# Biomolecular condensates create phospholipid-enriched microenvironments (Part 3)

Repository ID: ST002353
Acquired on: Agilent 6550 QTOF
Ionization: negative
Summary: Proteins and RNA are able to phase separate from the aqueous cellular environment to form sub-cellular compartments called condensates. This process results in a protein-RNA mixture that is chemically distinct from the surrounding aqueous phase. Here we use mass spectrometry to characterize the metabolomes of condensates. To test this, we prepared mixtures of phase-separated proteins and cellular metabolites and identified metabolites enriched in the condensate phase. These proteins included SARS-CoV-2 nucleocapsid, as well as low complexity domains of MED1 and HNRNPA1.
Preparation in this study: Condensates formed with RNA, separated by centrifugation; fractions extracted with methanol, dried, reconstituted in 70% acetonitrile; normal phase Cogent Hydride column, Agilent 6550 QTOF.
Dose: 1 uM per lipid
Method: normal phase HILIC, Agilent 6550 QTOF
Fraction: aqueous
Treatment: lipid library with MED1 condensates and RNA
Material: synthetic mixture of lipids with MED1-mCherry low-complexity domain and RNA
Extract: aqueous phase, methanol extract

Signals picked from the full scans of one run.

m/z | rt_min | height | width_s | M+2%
153.869 | 1.29 | 3.9e4 | 13 | -
653.239 | 1.30 | 7.0e4 | 6 | -
681.266 | 1.30 | 6.4e4 | 6 | -
946.350 | 1.32 | 6.6e5 | 7 | 19
183.005 | 1.32 | 1.5e5 | 6 | -
625.213 | 1.32 | 5.5e4 | 5 | -
724.974 | 1.32 | 4.6e4 | 5 | -
801.985 | 1.34 | 9.7e5 | 5 | 11
919.330 | 1.34 | 4.0e5 | 7 | 47
522.322 | 1.34 | 1.1e5 | 6 | -
783.993 | 1.34 | 5.1e4 | 5 | -
774.965 | 1.35 | 1.3e5 | 8 | 42
495.303 | 1.35 | 7.9e4 | 6 | 36
698.286 | 1.35 | 5.5e4 | 6 | -
671.266 | 1.35 | 3.9e4 | 6 | -
233.155 | 1.37 | 1.0e5 | 10 | -
479.223 | 1.37 | 3.9e4 | 5 | -
640.478 | 1.39 | 6.3e4 | 4 | -
453.235 | 1.40 | 1.3e5 | 6 | -
239.129 | 1.40 | 4.9e4 | 17 | -
337.143 | 1.40 | 4.0e4 | 5 | -
283.264 | 1.42 | 5.0e5 | 5 | -
519.252 | 1.42 | 4.6e5 | 6 | 36
390.240 | 1.42 | 2.9e5 | 6 | -
426.216 | 1.42 | 1.8e5 | 6 | 35
561.488 | 1.42 | 5.8e4 | 4 | -
334.001 | 1.42 | 4.5e4 | 10 | -
321.238 | 1.42 | 4.3e4 | 6 | -
255.234 | 1.44 | 1.5e6 | 5 | -
281.249 | 1.44 | 5.1e5 | 4 | -
317.225 | 1.44 | 1.6e5 | 4 | -
279.233 | 1.44 | 1.1e5 | 3 | -
393.277 | 1.44 | 8.3e4 | 8 | 37
686.420 | 1.44 | 5.4e4 | 9 | -
486.228 | 1.44 | 5.2e4 | 15 | -
700.435 | 1.44 | 4.1e4 | 7 | -
410.222 | 1.45 | 5.9e6 | 8 | 31
437.241 | 1.45 | 2.0e6 | 10 | 4
61.988 | 1.45 | 1.7e6 | 17 | -
227.202 | 1.45 | 4.5e5 | 4 | -
242.177 | 1.45 | 2.3e5 | 7 | -
372.304 | 1.45 | 2.0e5 | 8 | 37
278.153 | 1.45 | 6.4e4 | 7 | -
353.064 | 1.45 | 6.4e4 | 6 | -
369.981 | 1.45 | 5.6e4 | 4 | -
374.245 | 1.45 | 4.7e4 | 7 | -
352.010 | 1.45 | 4.0e4 | 10 | -
535.246 | 1.45 | 3.8e4 | 8 | -
333.220 | 1.47 | 1.8e5 | 5 | -
297.244 | 1.47 | 1.2e5 | 4 | -
545.186 | 1.47 | 6.7e4 | 6 | 38
165.979 | 1.47 | 4.7e4 | 9 | -
551.241 | 1.47 | 4.0e4 | 8 | 36
305.189 | 1.47 | 3.9e4 | 4 | -
293.177 | 1.49 | 3.3e5 | 5 | -
404.293 | 1.49 | 1.4e5 | 13 | 32
356.172 | 1.49 | 5.0e4 | 4 | -
157.124 | 1.49 | 4.3e4 | 7 | -
309.171 | 1.50 | 3.1e5 | 4 | -
421.155 | 1.50 | 2.1e5 | 5 | 34
269.140 | 1.50 | 1.1e5 | 5 | -
329.153 | 1.50 | 1.1e5 | 5 | 37
345.149 | 1.50 | 8.8e4 | 3 | -
121.030 | 1.50 | 5.4e4 | 6 | -
315.199 | 1.50 | 5.0e4 | 3 | -
448.174 | 1.50 | 4.6e4 | 6 | -
388.298 | 1.52 | 1.8e5 | 6 | 33
129.024 | 1.52 | 1.1e5 | 7 | -
253.145 | 1.52 | 7.7e4 | 5 | -
289.122 | 1.52 | 4.9e4 | 4 | -
388.190 | 1.54 | 1.7e5 | 4 | -
352.213 | 1.54 | 1.7e5 | 4 | -
402.278 | 1.54 | 4.4e4 | 7 | -
406.305 | 1.55 | 7.1e4 | 4 | 33
420.288 | 1.55 | 6.3e4 | 9 | -
153.006 | 1.57 | 7.0e5 | 4 | 11
188.982 | 1.57 | 5.4e5 | 3 | -
190.979 | 1.57 | 2.3e5 | 4 | -
322.968 | 1.57 | 1.2e5 | 5 | 53
605.156 | 1.59 | 2.1e5 | 15 | 7
183.067 | 1.59 | 1.5e5 | 6 | -
244.973 | 1.59 | 1.1e5 | 4 | -
438.030 | 1.59 | 6.3e4 | 6 | -
370.935 | 1.60 | 1.4e5 | 6 | -
384.950 | 1.60 | 8.5e4 | 5 | -
307.027 | 1.60 | 8.4e4 | 4 | -
372.931 | 1.60 | 8.0e4 | 5 | -
363.995 | 1.60 | 6.8e4 | 5 | -
399.961 | 1.60 | 5.7e4 | 4 | -
386.947 | 1.60 | 4.9e4 | 5 | -
309.023 | 1.60 | 4.6e4 | 4 | -
318.005 | 1.60 | 4.5e4 | 4 | -
59.014 | 1.62 | 5.2e5 | 6 | -
211.011 | 1.62 | 3.3e5 | 4 | -
313.065 | 1.62 | 1.6e5 | 20 | -
241.108 | 1.62 | 1.4e5 | 6 | -
190.015 | 1.62 | 5.8e4 | 42 | -
186.967 | 1.64 | 2.4e6 | 5 | 41
34.968 | 1.64 | 5.6e5 | 7 | -
36.965 | 1.64 | 3.1e5 | 7 | -
